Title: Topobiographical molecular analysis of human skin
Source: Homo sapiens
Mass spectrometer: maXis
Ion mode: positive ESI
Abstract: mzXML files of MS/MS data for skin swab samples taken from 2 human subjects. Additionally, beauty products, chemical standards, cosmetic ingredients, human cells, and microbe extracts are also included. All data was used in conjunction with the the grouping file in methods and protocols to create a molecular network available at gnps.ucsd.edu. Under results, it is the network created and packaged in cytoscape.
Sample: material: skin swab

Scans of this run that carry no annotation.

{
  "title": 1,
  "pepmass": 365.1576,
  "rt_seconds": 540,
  "mz_values": [105.0729, 192.9516, 225.1607, 243.0998, 347.3250, 363.1350, 363.2070],
  "intensity_values": [714, 657, 543, 1000, 686, 571, 543]
}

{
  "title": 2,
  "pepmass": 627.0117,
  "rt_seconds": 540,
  "mz_values": [115.1115, 117.0911, 173.1528, 174.1594, 231.1937, 233.1769, 243.1735, 269.7222, 270.2210, 298.7414, 301.2158, 327.7602, 328.2669, 385.8007, 388.2789, 405.3219, 624.7930, 625.1291],
  "intensity_values": [383, 521, 1000, 332, 281, 291, 214, 418, 219, 424, 306, 311, 214, 235, 235, 235, 275, 321]
}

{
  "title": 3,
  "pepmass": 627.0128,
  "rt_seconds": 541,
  "mz_values": [115.1102, 173.1541, 174.1560, 175.1326, 231.1954, 233.1742, 243.1759, 269.7199, 270.2213, 272.1990, 289.2376, 291.2159, 298.7411, 299.2410, 301.2150, 327.7597, 356.7856, 405.3174],
  "intensity_values": [611, 1000, 243, 228, 460, 261, 317, 810, 225, 433, 297, 264, 448, 231, 261, 573, 240, 211]
}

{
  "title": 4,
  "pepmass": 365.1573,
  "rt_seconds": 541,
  "mz_values": [215.1260, 226.9513, 278.0590],
  "intensity_values": [959, 833, 1000]
}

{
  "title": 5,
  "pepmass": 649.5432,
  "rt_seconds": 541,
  "mz_values": [115.1082, 116.1152, 117.0896, 173.1528, 289.2286, 297.2804, 337.1019, 338.1117, 637.3753, 640.9941, 641.4919, 642.4943, 645.9461, 646.0226, 646.4539, 646.9586, 647.4619, 647.9489],
  "intensity_values": [130, 150, 185, 200, 150, 130, 505, 235, 155, 165, 150, 140, 450, 135, 1000, 355, 370, 240]
}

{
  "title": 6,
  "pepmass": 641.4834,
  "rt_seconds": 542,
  "mz_values": [115.1120, 173.1524, 214.1536, 231.1936, 243.1774, 272.1968, 301.2176, 629.4557, 629.9533, 630.4524, 637.9670, 638.4700, 638.9705, 639.4717, 639.9694],
  "intensity_values": [37, 65, 46, 55, 56, 52, 34, 46, 71, 41, 785, 1000, 670, 260, 47]
}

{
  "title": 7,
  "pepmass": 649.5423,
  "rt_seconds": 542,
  "mz_values": [115.1116, 117.0919, 173.1538, 175.1341, 231.1971, 337.1060, 338.1063, 347.2763, 626.9688, 629.4628, 640.9982, 641.4943, 645.0339, 645.9512, 646.4587, 646.9553, 647.4562, 647.9587],
  "intensity_values": [281, 255, 411, 287, 484, 641, 203, 203, 292, 255, 260, 333, 240, 948, 1000, 771, 432, 203]
}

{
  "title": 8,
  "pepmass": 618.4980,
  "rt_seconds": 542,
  "mz_values": [115.1116, 117.0908, 173.1534, 174.1552, 175.1324, 176.1331, 231.1953, 232.1887, 233.1748, 234.1786, 289.2366, 290.2393, 291.2187, 292.2231, 309.2105, 349.2579, 407.2964, 465.3428],
  "intensity_values": [341, 283, 1000, 103, 212, 90, 283, 101, 331, 140, 130, 106, 288, 95, 98, 238, 130, 148]
}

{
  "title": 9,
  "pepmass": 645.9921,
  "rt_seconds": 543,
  "mz_values": [117.0888, 173.1515, 175.1355, 231.1917, 342.9059, 363.2527, 626.9853, 637.4256, 637.9471, 638.4268, 640.3555, 640.9961, 641.9533, 642.4490, 642.5546, 642.9470, 643.4970, 643.6147],
  "intensity_values": [524, 476, 388, 291, 301, 272, 272, 476, 583, 291, 262, 787, 961, 1000, 281, 311, 281, 281]
}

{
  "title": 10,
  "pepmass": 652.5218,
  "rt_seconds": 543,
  "mz_values": [115.1122, 117.0917, 173.1534, 231.1947, 337.1065, 338.1056, 369.2609, 626.9772, 627.4765, 640.9914, 641.4871, 648.9400, 649.4373, 649.5074, 649.9294, 650.0062, 650.5085, 651.0104],
  "intensity_values": [38, 57, 98, 37, 112, 39, 38, 70, 42, 115, 67, 89, 49, 1000, 46, 798, 448, 166]
}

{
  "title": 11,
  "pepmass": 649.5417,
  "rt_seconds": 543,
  "mz_values": [115.1100, 117.0898, 173.1543, 175.1356, 231.1983, 289.2353, 337.1073, 626.9749, 627.4725, 637.9491, 638.4365, 640.9891, 641.4965, 645.9533, 646.4537, 646.9557, 647.4547, 647.9572],
  "intensity_values": [113, 105, 260, 88, 94, 101, 103, 172, 105, 157, 113, 361, 107, 979, 1000, 746, 530, 226]
}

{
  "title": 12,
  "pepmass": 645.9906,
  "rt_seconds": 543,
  "mz_values": [115.1116, 117.0916, 173.1536, 200.1454, 341.7764, 617.3919, 627.4709, 637.4406, 637.9427, 638.4391, 640.9931, 641.4273, 641.4908, 641.9492, 642.0367, 642.4534, 642.9514, 644.1392],
  "intensity_values": [330, 529, 869, 157, 188, 162, 225, 435, 194, 283, 361, 162, 215, 408, 199, 1000, 241, 220]
}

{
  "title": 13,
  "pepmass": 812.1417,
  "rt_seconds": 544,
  "mz_values": [115.1124, 117.0890, 173.1537, 176.1360, 224.1684, 231.1982, 233.1733, 398.6562, 447.2896, 640.4443, 640.9433, 648.4454, 772.1418, 802.6109, 809.5147, 809.6152, 810.1161, 810.6151],
  "intensity_values": [108, 81, 102, 62, 54, 81, 100, 60, 71, 95, 100, 50, 50, 73, 62, 902, 1000, 761]
}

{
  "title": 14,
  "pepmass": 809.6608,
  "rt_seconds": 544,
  "mz_values": [115.1123, 173.1539, 174.1582, 231.1959, 233.1772, 289.2413, 291.2168, 293.2288, 463.3676, 640.4452, 640.9493, 641.4529, 641.9662, 652.4816, 683.4313, 717.5277, 726.4276, 807.1079],
  "intensity_values": [419, 1000, 235, 478, 529, 250, 272, 257, 243, 294, 779, 228, 206, 184, 228, 184, 213, 309]
}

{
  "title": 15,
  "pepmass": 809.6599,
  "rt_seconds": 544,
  "mz_values": [107.9661, 115.0759, 115.1122, 117.0920, 157.1209, 173.1534, 174.1566, 231.1953, 369.2642, 371.2351, 545.4129, 590.8203, 640.4449, 640.9467, 641.4540, 683.4225, 801.2007, 801.6039],
  "intensity_values": [241, 250, 1000, 546, 222, 796, 222, 315, 306, 583, 241, 222, 787, 426, 250, 352, 222, 241]
}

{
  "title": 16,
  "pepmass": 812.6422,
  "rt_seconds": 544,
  "mz_values": [115.1099, 173.1526, 175.1310, 231.1949, 232.1856, 233.1738, 291.2173, 463.3548, 640.4418, 640.9484, 641.4402, 803.6203, 809.6189, 810.1165, 810.3948, 810.6194, 810.8939, 811.1201],
  "intensity_values": [81, 218, 65, 63, 57, 141, 87, 65, 137, 107, 99, 65, 709, 1000, 65, 622, 63, 275]
}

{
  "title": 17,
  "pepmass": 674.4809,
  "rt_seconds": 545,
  "mz_values": [270.2214, 283.2615, 298.7425, 365.1337, 532.3382, 627.4758, 640.4452, 640.5163, 640.9484, 641.0547, 641.4489, 641.5337, 641.9504, 653.4469, 670.9122, 671.5002, 671.9986, 672.8040],
  "intensity_values": [96, 120, 69, 210, 84, 108, 1000, 87, 575, 72, 371, 75, 159, 111, 126, 93, 168, 84]
}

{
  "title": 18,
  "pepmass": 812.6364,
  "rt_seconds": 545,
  "mz_values": [115.0766, 115.1115, 117.0903, 157.1249, 173.1542, 175.1348, 231.1950, 233.1771, 371.2417, 640.4456, 640.9413, 809.6140, 810.1187, 810.2168, 810.3517, 810.3912, 810.6209, 811.1178],
  "intensity_values": [71, 166, 65, 78, 234, 81, 78, 76, 63, 129, 175, 947, 1000, 75, 70, 71, 521, 414]
}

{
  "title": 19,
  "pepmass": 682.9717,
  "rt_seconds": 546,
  "mz_values": [116.0767, 117.0886, 250.2442, 338.1109, 365.1362, 366.1403, 589.3089, 640.4442, 640.9459, 641.3420, 641.4442, 641.9468, 642.9542, 655.5936, 656.4374, 663.6511, 680.4252, 681.0081],
  "intensity_values": [84, 68, 74, 136, 117, 155, 71, 1000, 427, 84, 197, 139, 71, 78, 100, 74, 78, 100]
}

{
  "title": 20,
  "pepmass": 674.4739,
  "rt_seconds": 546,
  "mz_values": [117.0888, 241.2194, 298.7289, 502.6052, 567.1179, 567.9562, 633.0963, 640.3203, 640.4470, 640.9486, 641.4510, 641.9517, 642.3342, 642.4483, 655.9194, 671.4968, 671.9969, 672.9669],
  "intensity_values": [73, 89, 64, 78, 64, 67, 64, 70, 1000, 802, 243, 115, 73, 207, 84, 212, 95, 148]
}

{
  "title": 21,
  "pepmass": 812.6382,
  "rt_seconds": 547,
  "mz_values": [115.0756, 115.1108, 117.0912, 173.1531, 175.1303, 233.1721, 234.1783, 298.7426, 429.2858, 487.3247, 640.4409, 641.4485, 803.5723, 809.6142, 810.1166, 810.4149, 810.6161, 811.1205],
  "intensity_values": [36, 41, 63, 184, 64, 49, 46, 40, 37, 44, 71, 78, 35, 674, 1000, 47, 593, 253]
}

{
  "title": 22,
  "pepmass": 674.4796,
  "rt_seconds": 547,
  "mz_values": [145.1211, 217.1764, 361.2924, 626.9728, 627.4625, 629.9608, 640.4454, 640.9469, 641.4473, 641.9484, 654.7640, 655.9193, 658.5322, 667.5255, 670.0325, 671.9914, 672.4896, 674.4863],
  "intensity_values": [73, 82, 73, 79, 97, 79, 1000, 685, 343, 176, 91, 91, 109, 130, 118, 85, 121, 91]
}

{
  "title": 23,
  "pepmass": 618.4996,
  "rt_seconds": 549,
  "mz_values": [115.1108, 116.1154, 117.0902, 173.1532, 174.1570, 175.1323, 231.1958, 233.1741, 234.1762, 289.2007, 289.2379, 291.2159, 347.2830, 349.2598, 407.2979, 465.3450, 466.3446, 599.4443],
  "intensity_values": [281, 90, 576, 1000, 173, 303, 454, 505, 186, 84, 202, 366, 118, 226, 237, 168, 119, 84]
}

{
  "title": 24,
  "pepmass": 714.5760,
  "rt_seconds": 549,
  "mz_values": [115.0763, 157.1198, 173.1568, 281.2513, 310.3107, 373.2213, 638.5051, 640.4427, 640.9498, 641.4418, 641.9459, 706.0147, 708.5027, 711.8943, 712.6871, 712.8275, 712.9140, 713.0120],
  "intensity_values": [270, 753, 315, 618, 585, 292, 315, 1000, 831, 360, 438, 348, 382, 315, 629, 281, 393, 348]
}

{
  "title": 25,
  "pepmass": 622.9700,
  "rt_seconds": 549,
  "mz_values": [115.1113, 117.0911, 173.1533, 175.1329, 231.1950, 232.2018, 233.1750, 269.7207, 289.2375, 291.2165, 298.7425, 327.7624, 349.2593, 356.7827, 414.8240, 620.4653, 620.9684, 621.4636],
  "intensity_values": [512, 316, 1000, 227, 475, 161, 259, 684, 224, 124, 346, 194, 122, 220, 129, 580, 335, 218]
}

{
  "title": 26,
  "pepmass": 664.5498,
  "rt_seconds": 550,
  "mz_values": [115.0768, 115.1144, 129.0947, 141.1107, 173.1530, 175.1358, 233.1736, 295.9623, 360.2730, 385.8010, 417.1988, 621.2168, 627.4861, 655.9948, 656.5029, 657.0001, 658.4699, 662.4653],
  "intensity_values": [380, 785, 342, 291, 607, 456, 342, 291, 291, 291, 329, 316, 392, 835, 1000, 797, 291, 430]
}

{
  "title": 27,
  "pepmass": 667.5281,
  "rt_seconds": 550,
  "mz_values": [115.1135, 117.0909, 173.1496, 199.1663, 251.1824, 327.7615, 371.2392, 640.4449, 640.9470, 655.9915, 656.4983, 656.9960, 658.4771, 658.9819, 664.5104, 665.0131, 665.5166, 666.0165],
  "intensity_values": [114, 120, 75, 59, 47, 68, 48, 47, 51, 177, 106, 128, 64, 47, 1000, 793, 442, 258]
}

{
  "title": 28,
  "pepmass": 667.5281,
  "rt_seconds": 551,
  "mz_values": [115.1112, 117.0915, 173.1535, 175.1335, 231.1953, 233.1762, 269.7139, 270.2190, 298.7390, 310.2236, 655.9952, 656.4951, 657.0024, 658.9832, 664.5119, 665.0129, 665.5120, 666.0221],
  "intensity_values": [110, 45, 202, 49, 57, 51, 32, 69, 34, 33, 124, 116, 61, 51, 1000, 823, 543, 198]
}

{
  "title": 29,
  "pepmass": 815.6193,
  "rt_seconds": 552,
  "mz_values": [173.1533, 231.1985, 811.6273, 812.0942, 812.5938, 813.0963, 813.5989, 814.0975],
  "intensity_values": [77, 37, 44, 577, 1000, 660, 302, 66]
}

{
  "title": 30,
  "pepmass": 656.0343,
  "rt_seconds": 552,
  "mz_values": [115.1122, 117.0901, 173.1537, 174.1567, 231.1941, 233.1740, 269.7203, 289.2401, 298.7412, 299.2425, 301.7293, 307.2488, 327.7689, 540.9139, 598.4611, 626.9681, 652.4826, 653.5025],
  "intensity_values": [1000, 322, 774, 270, 800, 270, 626, 383, 487, 365, 252, 270, 470, 313, 330, 322, 470, 374]
}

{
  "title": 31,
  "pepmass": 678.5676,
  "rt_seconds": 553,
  "mz_values": [115.1150, 174.1593, 193.1202, 252.1600, 337.1062, 338.1122, 365.1379, 366.1358, 633.3764, 642.9743, 646.7912, 657.4274, 674.9610, 674.9710, 675.4777, 675.9638, 676.4855, 676.6219],
  "intensity_values": [183, 168, 161, 161, 606, 204, 1000, 380, 161, 175, 161, 168, 336, 248, 489, 329, 431, 168]
}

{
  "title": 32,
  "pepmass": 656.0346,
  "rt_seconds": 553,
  "mz_values": [115.1111, 117.0912, 173.1530, 174.1557, 231.1952, 233.1738, 241.1954, 250.1984, 269.7180, 270.2160, 272.1958, 289.2372, 291.2170, 298.7411, 327.7649, 328.2617, 356.7839, 385.7975],
  "intensity_values": [364, 501, 1000, 216, 587, 267, 168, 135, 405, 369, 219, 135, 183, 461, 216, 140, 186, 259]
}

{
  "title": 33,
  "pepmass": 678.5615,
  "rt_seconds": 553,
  "mz_values": [115.1140, 173.1524, 175.1356, 249.0567, 255.2380, 296.2324, 337.1031, 338.1013, 365.1351, 366.1365, 640.4578, 640.9592, 669.8832, 674.9720, 675.4838, 675.9751, 676.6547, 676.9755],
  "intensity_values": [109, 223, 147, 124, 143, 91, 249, 140, 1000, 321, 113, 113, 121, 370, 475, 370, 117, 192]
}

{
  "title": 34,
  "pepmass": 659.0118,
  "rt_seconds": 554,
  "mz_values": [115.1119, 117.0911, 173.1538, 175.1333, 231.1946, 233.1751, 269.7186, 298.7383, 299.2428, 301.2151, 327.7602, 328.2627, 356.7832, 405.3213, 655.9958, 656.4981, 657.0006, 657.4974],
  "intensity_values": [330, 210, 512, 122, 350, 188, 232, 235, 100, 102, 135, 110, 108, 97, 1000, 695, 446, 170]
}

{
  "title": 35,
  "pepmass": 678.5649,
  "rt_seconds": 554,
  "mz_values": [115.1117, 173.1535, 199.1677, 231.1953, 337.1033, 365.1379, 366.1421, 367.1392, 617.6783, 655.9958, 670.0101, 670.5159, 674.9705, 675.4763, 675.9759, 676.4727, 676.5794, 676.9691],
  "intensity_values": [228, 334, 147, 169, 522, 607, 199, 147, 136, 169, 302, 140, 820, 1000, 621, 331, 118, 125]
}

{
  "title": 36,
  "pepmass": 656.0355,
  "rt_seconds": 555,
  "mz_values": [115.1112, 117.0897, 173.1526, 214.1537, 231.1952, 233.1741, 241.2001, 243.1782, 269.7195, 270.2197, 272.1976, 289.2354, 298.7396, 299.2414, 301.2179, 327.7598, 356.7792, 359.2590],
  "intensity_values": [321, 330, 1000, 176, 421, 487, 129, 144, 464, 182, 174, 212, 511, 184, 212, 294, 140, 135]
}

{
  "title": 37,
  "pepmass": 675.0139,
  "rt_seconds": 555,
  "mz_values": [173.1529, 174.1575, 231.1995, 233.1775, 283.2566, 337.1053, 365.1348, 666.4564, 669.9529, 670.0110, 670.4801, 670.5202, 670.9684, 671.0516, 671.4714, 671.9705, 672.0067, 672.4985],
  "intensity_values": [704, 352, 648, 593, 361, 732, 1000, 417, 259, 454, 296, 278, 602, 306, 889, 695, 537, 528]
}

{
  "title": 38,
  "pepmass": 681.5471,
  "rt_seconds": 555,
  "mz_values": [115.1124, 117.0915, 173.1536, 337.1013, 365.1350, 366.1369, 655.9984, 656.5020, 670.0132, 670.5150, 677.4587, 677.9533, 678.4559, 678.5267, 678.9561, 679.0272, 679.5280, 680.0323],
  "intensity_values": [57, 73, 95, 126, 161, 61, 51, 57, 57, 80, 53, 123, 150, 1000, 66, 882, 476, 191]
}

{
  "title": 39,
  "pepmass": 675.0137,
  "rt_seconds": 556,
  "mz_values": [115.1110, 117.0899, 173.1549, 233.1783, 255.2335, 365.1370, 589.4824, 666.4577, 666.9630, 667.4729, 670.0114, 670.5054, 670.9714, 671.4769, 671.9758],
  "intensity_values": [367, 429, 610, 203, 198, 446, 186, 424, 508, 339, 277, 260, 1000, 859, 412]
}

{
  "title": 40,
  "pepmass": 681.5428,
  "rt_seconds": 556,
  "mz_values": [115.1116, 173.1544, 231.1953, 337.1053, 365.1392, 366.1410, 655.9925, 670.0141, 670.5135, 677.4487, 677.9505, 678.4580, 678.5261, 678.9601, 679.0282, 679.4417, 679.5281, 680.0303],
  "intensity_values": [66, 82, 41, 54, 93, 35, 42, 61, 51, 56, 117, 152, 932, 51, 1000, 34, 530, 248]
}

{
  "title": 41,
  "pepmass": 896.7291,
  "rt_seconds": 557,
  "mz_values": [117.0920, 173.1531, 191.1580, 233.1784, 263.0599, 291.2180, 347.2824, 669.4647, 669.9669, 680.4529, 796.4394, 812.0876, 812.5928, 813.1092, 813.5875, 814.5790, 815.0720, 815.5798],
  "intensity_values": [413, 440, 220, 266, 220, 284, 284, 899, 422, 330, 229, 257, 716, 395, 229, 854, 1000, 386]
}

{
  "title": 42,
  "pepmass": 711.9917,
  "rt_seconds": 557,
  "mz_values": [102.0985, 214.1590, 227.2000, 365.1346, 366.1451, 456.3035, 485.7973, 669.4661, 669.9676, 670.4696, 670.9608, 670.9979, 677.9530, 684.9600, 685.4616, 708.5718, 709.0111, 709.5157],
  "intensity_values": [92, 111, 100, 192, 100, 96, 103, 1000, 746, 439, 155, 207, 122, 85, 125, 89, 103, 122]
}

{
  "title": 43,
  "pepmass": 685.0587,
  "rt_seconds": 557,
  "mz_values": [117.0899, 141.1177, 656.0025, 656.5037, 657.0069, 657.4968, 658.4627, 658.9729, 678.8151, 680.9997, 681.5060, 682.0064, 682.1590, 682.5079, 682.5874, 683.0094, 683.4998, 683.5474],
  "intensity_values": [55, 65, 116, 81, 65, 79, 68, 114, 52, 214, 1000, 557, 61, 245, 61, 63, 74, 103]
}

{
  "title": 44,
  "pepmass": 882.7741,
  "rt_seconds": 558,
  "mz_values": [145.1216, 173.1543, 217.1785, 289.2368, 290.2393, 361.2952, 362.2996, 433.3505, 434.3559, 505.4055, 577.4665, 578.4694, 669.4641, 669.9724, 814.5840, 815.0751, 865.6946, 866.7041],
  "intensity_values": [1000, 113, 417, 697, 267, 497, 117, 303, 150, 323, 197, 190, 330, 163, 180, 117, 230, 233]
}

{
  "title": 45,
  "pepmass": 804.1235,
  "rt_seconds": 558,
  "mz_values": [115.1114, 117.0912, 159.1392, 173.1531, 175.1315, 231.1949, 232.1953, 233.1748, 269.7213, 289.2375, 291.2153, 298.7400, 405.3198, 669.4684, 801.1023, 801.6039, 802.1064, 802.6024],
  "intensity_values": [696, 551, 158, 854, 181, 652, 162, 297, 130, 156, 240, 190, 126, 229, 824, 1000, 439, 414]
}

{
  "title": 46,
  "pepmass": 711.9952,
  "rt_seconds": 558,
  "mz_values": [173.1688, 177.1154, 241.1045, 247.1963, 272.1989, 315.1891, 453.2462, 552.5023, 628.3972, 669.1627, 669.4634, 669.9626, 670.4714, 670.9647, 677.4586, 681.4330, 686.4244, 686.9255],
  "intensity_values": [96, 104, 104, 100, 116, 88, 108, 112, 96, 96, 1000, 879, 438, 141, 129, 96, 185, 125]
}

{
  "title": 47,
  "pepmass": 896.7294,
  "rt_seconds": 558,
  "mz_values": [115.1114, 117.0926, 173.1534, 214.1559, 231.1952, 233.1718, 669.4598, 669.9626, 670.4799, 751.2365, 796.4388, 812.0795, 812.5880, 812.9689, 814.5758, 815.0732, 815.5712, 816.0977],
  "intensity_values": [250, 391, 273, 188, 406, 516, 555, 281, 195, 188, 211, 430, 266, 188, 375, 1000, 273, 188]
}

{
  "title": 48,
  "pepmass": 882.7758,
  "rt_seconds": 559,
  "mz_values": [145.1221, 146.1245, 217.1796, 218.1849, 289.2359, 290.2402, 361.2896, 433.3523, 505.4069, 577.4654, 649.5172, 669.4677, 669.9619, 793.6331, 814.5732, 816.0781, 865.6873, 866.6591],
  "intensity_values": [1000, 120, 246, 89, 299, 258, 165, 127, 112, 223, 91, 321, 208, 69, 72, 77, 220, 72]
}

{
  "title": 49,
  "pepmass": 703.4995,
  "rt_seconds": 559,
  "mz_values": [107.9681, 365.1345, 561.4493, 655.9967, 656.5068, 657.5134, 658.4467, 669.4619, 669.6923, 669.9691, 670.4656, 670.9734, 671.4859, 683.9559, 699.7239, 700.5227, 701.2076, 701.5494],
  "intensity_values": [95, 247, 117, 141, 152, 92, 88, 1000, 99, 887, 597, 226, 113, 184, 95, 304, 131, 141]
}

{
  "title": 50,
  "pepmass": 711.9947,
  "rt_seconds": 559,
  "mz_values": [115.1104, 241.0489, 306.2283, 366.1337, 457.3696, 460.8543, 474.3447, 520.8954, 667.6307, 669.4637, 669.9644, 670.2224, 670.4681, 670.5415, 670.9720, 672.4735, 676.6648, 677.4444],
  "intensity_values": [89, 82, 79, 95, 79, 79, 82, 82, 76, 1000, 944, 76, 421, 76, 191, 72, 99, 76]
}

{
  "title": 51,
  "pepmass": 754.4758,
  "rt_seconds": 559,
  "mz_values": [115.1104, 118.0966, 231.1455, 234.1811, 274.1079, 365.1293, 429.2968, 669.3951, 669.4654, 669.5759, 669.9661, 670.4703, 670.9694, 691.9672, 711.9496, 750.5879, 751.4869, 752.5743],
  "intensity_values": [48, 59, 55, 53, 57, 55, 48, 55, 1000, 51, 821, 577, 238, 51, 78, 57, 59, 82]
}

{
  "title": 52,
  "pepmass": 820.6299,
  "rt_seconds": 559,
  "mz_values": [115.1130, 117.0902, 231.1996, 297.2802, 387.2310, 666.9939, 669.4678, 669.9740, 670.4698, 670.9833, 686.9556, 712.4556, 778.5742, 801.3668, 816.2087, 816.5690, 817.0848, 817.5994],
  "intensity_values": [730, 604, 438, 479, 458, 479, 771, 1000, 854, 875, 458, 563, 521, 458, 500, 458, 521, 479]
}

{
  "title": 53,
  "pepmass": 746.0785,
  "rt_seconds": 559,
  "mz_values": [119.0882, 157.1240, 269.7116, 433.3101, 664.5090, 665.0219, 666.9933, 667.4822, 667.9884, 669.4622, 669.9647, 670.4733, 670.9663, 677.4369, 743.5562, 743.8435, 744.0553, 744.5507],
  "intensity_values": [97, 222, 113, 105, 258, 141, 246, 109, 161, 1000, 516, 258, 129, 109, 488, 109, 202, 141]
}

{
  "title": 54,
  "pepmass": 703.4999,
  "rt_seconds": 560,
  "mz_values": [117.0899, 365.1347, 366.1305, 655.9894, 658.4829, 659.0238, 669.4666, 669.9690, 670.4712, 670.9682, 671.4761, 671.9792, 683.9606, 699.9435, 700.4469, 700.5345, 700.8688, 701.5269],
  "intensity_values": [95, 235, 100, 69, 64, 66, 941, 1000, 274, 79, 66, 72, 79, 92, 79, 120, 107, 138]
}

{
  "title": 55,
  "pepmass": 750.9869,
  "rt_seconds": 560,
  "mz_values": [115.1126, 269.8653, 365.1269, 573.8989, 580.3707, 666.9871, 667.4860, 667.9813, 669.4653, 669.9657, 670.4703, 670.9701, 681.4489, 747.5605, 748.5109, 748.9041, 749.0021, 749.4225],
  "intensity_values": [63, 42, 53, 42, 42, 82, 141, 92, 1000, 743, 330, 80, 43, 56, 92, 69, 174, 72]
}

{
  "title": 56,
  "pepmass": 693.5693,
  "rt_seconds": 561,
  "mz_values": [108.0859, 115.1119, 117.0887, 137.1102, 173.1547, 245.9413, 264.2735, 269.7182, 280.2696, 284.2728, 301.2078, 326.3014, 327.7629, 561.4453, 676.6511, 678.6637, 686.0285, 690.6707],
  "intensity_values": [415, 692, 538, 462, 1000, 369, 692, 369, 569, 369, 400, 431, 615, 385, 554, 400, 754, 508]
}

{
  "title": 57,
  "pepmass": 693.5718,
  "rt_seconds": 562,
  "mz_values": [115.1117, 173.1547, 187.0975, 225.1933, 231.1945, 232.9959, 308.2903, 328.7659, 365.1397, 369.3554, 656.0032, 676.6559, 677.6642, 685.0101, 685.5256, 685.9030, 691.5079, 692.0060],
  "intensity_values": [541, 1000, 282, 282, 282, 294, 318, 306, 341, 318, 400, 318, 329, 530, 765, 318, 341, 306]
}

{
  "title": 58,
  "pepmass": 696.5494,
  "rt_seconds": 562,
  "mz_values": [115.1132, 129.9860, 173.1532, 231.1955, 233.1728, 289.2397, 327.7626, 669.4617, 669.9600, 670.4639, 685.0135, 685.5133, 686.0198, 687.4944, 693.5292, 694.0314, 694.5370, 695.0350],
  "intensity_values": [83, 55, 189, 76, 91, 74, 55, 176, 64, 55, 95, 83, 93, 70, 1000, 723, 472, 144]
}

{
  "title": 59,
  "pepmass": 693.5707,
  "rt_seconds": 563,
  "mz_values": [115.1123, 117.0907, 173.1544, 175.1310, 231.1939, 233.1740, 269.7145, 289.2372, 301.2135, 327.7574, 427.2964, 685.0181, 685.5189, 686.0217, 687.4901, 687.9915, 691.4796, 691.5229],
  "intensity_values": [577, 462, 813, 357, 401, 621, 308, 577, 269, 209, 203, 1000, 753, 429, 357, 297, 269, 225]
}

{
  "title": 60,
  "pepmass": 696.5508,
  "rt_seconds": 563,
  "mz_values": [115.1102, 117.0893, 173.1536, 174.1575, 231.1925, 233.1744, 347.2840, 356.7810, 482.3660, 685.0191, 685.5158, 686.0189, 693.5322, 694.0322, 694.5362, 695.0349],
  "intensity_values": [140, 69, 79, 63, 69, 73, 34, 32, 32, 70, 56, 47, 1000, 894, 480, 212]
}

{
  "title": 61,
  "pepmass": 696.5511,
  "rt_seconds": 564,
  "mz_values": [115.1110, 117.0904, 173.1532, 231.1955, 233.1741, 269.7189, 685.0194, 685.5202, 693.5337, 694.0339, 694.5350, 695.0339],
  "intensity_values": [39, 80, 104, 64, 36, 33, 71, 86, 1000, 952, 412, 166]
}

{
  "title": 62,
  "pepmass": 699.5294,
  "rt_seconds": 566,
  "mz_values": [173.1525, 687.4930, 696.0116, 696.5123, 697.0131, 697.5134, 698.0150],
  "intensity_values": [56, 32, 672, 1000, 449, 182, 52]
}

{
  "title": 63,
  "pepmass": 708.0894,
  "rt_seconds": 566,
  "mz_values": [115.1096, 173.1533, 177.1130, 283.2582, 284.8176, 341.7804, 365.1357, 366.1397, 407.2289, 621.4053, 699.0392, 703.9982, 704.4961, 704.5903, 704.9984, 705.5013, 705.5892, 706.4711],
  "intensity_values": [73, 97, 80, 110, 113, 93, 1000, 90, 77, 110, 77, 237, 183, 80, 167, 327, 87, 580]
}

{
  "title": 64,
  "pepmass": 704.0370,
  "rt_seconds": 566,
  "mz_values": [101.0606, 115.1129, 135.1133, 155.1783, 175.1342, 251.1887, 283.2675, 284.2564, 365.1352, 366.1371, 441.8489, 495.2495, 669.9661, 697.5441, 699.9911, 700.5067, 700.9797, 701.2477],
  "intensity_values": [102, 94, 151, 91, 128, 102, 94, 136, 1000, 204, 91, 91, 140, 102, 351, 275, 102, 98]
}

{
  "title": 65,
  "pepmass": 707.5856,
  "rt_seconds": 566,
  "mz_values": [115.1118, 174.1554, 175.1373, 231.1925, 233.1741, 283.2601, 365.1352, 366.1361, 367.1444, 669.9707, 695.4735, 699.0391, 699.5275, 703.9955, 704.4980, 704.9973, 705.0672, 705.4888],
  "intensity_values": [93, 117, 93, 99, 93, 228, 855, 364, 80, 170, 111, 93, 120, 888, 1000, 688, 99, 247]
}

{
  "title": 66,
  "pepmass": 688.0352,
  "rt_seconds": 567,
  "mz_values": [115.1118, 117.0914, 173.1531, 174.1555, 175.1338, 231.1946, 233.1735, 269.7188, 270.2238, 272.1944, 289.2345, 298.7412, 299.2391, 301.2215, 685.0166, 685.5189, 686.0219, 686.5234],
  "intensity_values": [344, 277, 561, 124, 183, 242, 225, 201, 153, 98, 229, 170, 100, 100, 1000, 813, 619, 239]
}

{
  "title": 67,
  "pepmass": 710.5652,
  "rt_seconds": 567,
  "mz_values": [115.1116, 117.0917, 173.1537, 175.1348, 233.1755, 365.1329, 366.1434, 685.0118, 685.5250, 700.0380, 706.4788, 706.9776, 707.4727, 707.5449, 707.9683, 708.0509, 708.5508, 709.0455],
  "intensity_values": [51, 61, 93, 69, 48, 110, 156, 66, 61, 51, 64, 168, 99, 1000, 71, 815, 568, 201]
}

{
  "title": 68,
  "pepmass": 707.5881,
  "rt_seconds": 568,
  "mz_values": [115.0742, 115.1113, 117.0915, 173.1532, 231.1921, 269.2451, 281.2472, 365.1360, 366.1398, 696.4936, 699.0260, 699.5231, 703.9944, 704.4973, 704.6042, 704.9998, 705.5005, 705.9985],
  "intensity_values": [88, 363, 77, 267, 90, 77, 109, 703, 168, 88, 142, 85, 576, 1000, 81, 604, 232, 94]
}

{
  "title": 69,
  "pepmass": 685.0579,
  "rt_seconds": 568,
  "mz_values": [115.1117, 117.0911, 173.1537, 174.1564, 175.1321, 231.1953, 233.1742, 243.1758, 269.7197, 270.2211, 289.2354, 291.2155, 298.7408, 299.2416, 327.7611, 328.2639, 356.7811, 385.8054],
  "intensity_values": [356, 269, 1000, 147, 184, 642, 319, 157, 368, 274, 167, 126, 316, 302, 303, 133, 304, 136]
}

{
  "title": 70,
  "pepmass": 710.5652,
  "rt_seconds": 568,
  "mz_values": [115.1127, 117.0900, 173.1523, 231.1953, 365.1352, 366.1369, 685.0156, 685.5142, 699.0281, 699.5385, 706.4755, 706.9749, 707.4754, 707.5479, 707.9805, 708.0492, 708.5502, 709.0522],
  "intensity_values": [73, 46, 104, 95, 102, 52, 50, 51, 60, 75, 78, 175, 178, 928, 54, 1000, 431, 187]
}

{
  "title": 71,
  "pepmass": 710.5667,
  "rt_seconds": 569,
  "mz_values": [117.0907, 173.1531, 365.1366, 685.0189, 685.5289, 706.4770, 706.9756, 707.4780, 707.5478, 707.9758, 708.0488, 708.4800, 708.5493, 709.0494],
  "intensity_values": [38, 49, 131, 36, 31, 47, 94, 94, 927, 44, 1000, 32, 323, 97]
}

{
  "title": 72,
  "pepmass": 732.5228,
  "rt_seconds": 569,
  "mz_values": [115.0786, 137.1150, 158.1169, 371.2446, 415.2154, 466.4630, 589.4721, 698.4867, 698.9905, 699.4822, 699.9919, 706.4620, 729.0560, 729.5333, 730.0411, 730.5222, 730.5561, 730.9062],
  "intensity_values": [80, 76, 76, 80, 83, 76, 80, 1000, 604, 432, 216, 80, 113, 116, 93, 133, 206, 150]
}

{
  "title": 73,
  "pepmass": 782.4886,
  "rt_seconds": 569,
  "mz_values": [107.9703, 165.1637, 175.1311, 207.1016, 253.7253, 255.2413, 329.9283, 698.2056, 698.3370, 698.4865, 698.5892, 698.9887, 699.4867, 699.9959, 700.4884, 779.5876, 779.8905, 780.6097],
  "intensity_values": [48, 52, 45, 48, 45, 56, 50, 48, 48, 1000, 48, 699, 463, 175, 110, 50, 52, 110]
}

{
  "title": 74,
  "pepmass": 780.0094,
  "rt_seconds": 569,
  "mz_values": [233.1815, 318.2075, 429.2834, 487.3192, 696.0114, 696.5110, 697.0131, 698.4865, 698.9916, 699.4869, 699.9872, 706.5254, 735.8842, 741.4958, 777.4474, 777.5485, 778.0372, 778.4243],
  "intensity_values": [49, 51, 68, 51, 195, 309, 186, 1000, 441, 371, 166, 51, 51, 51, 49, 113, 57, 61]
}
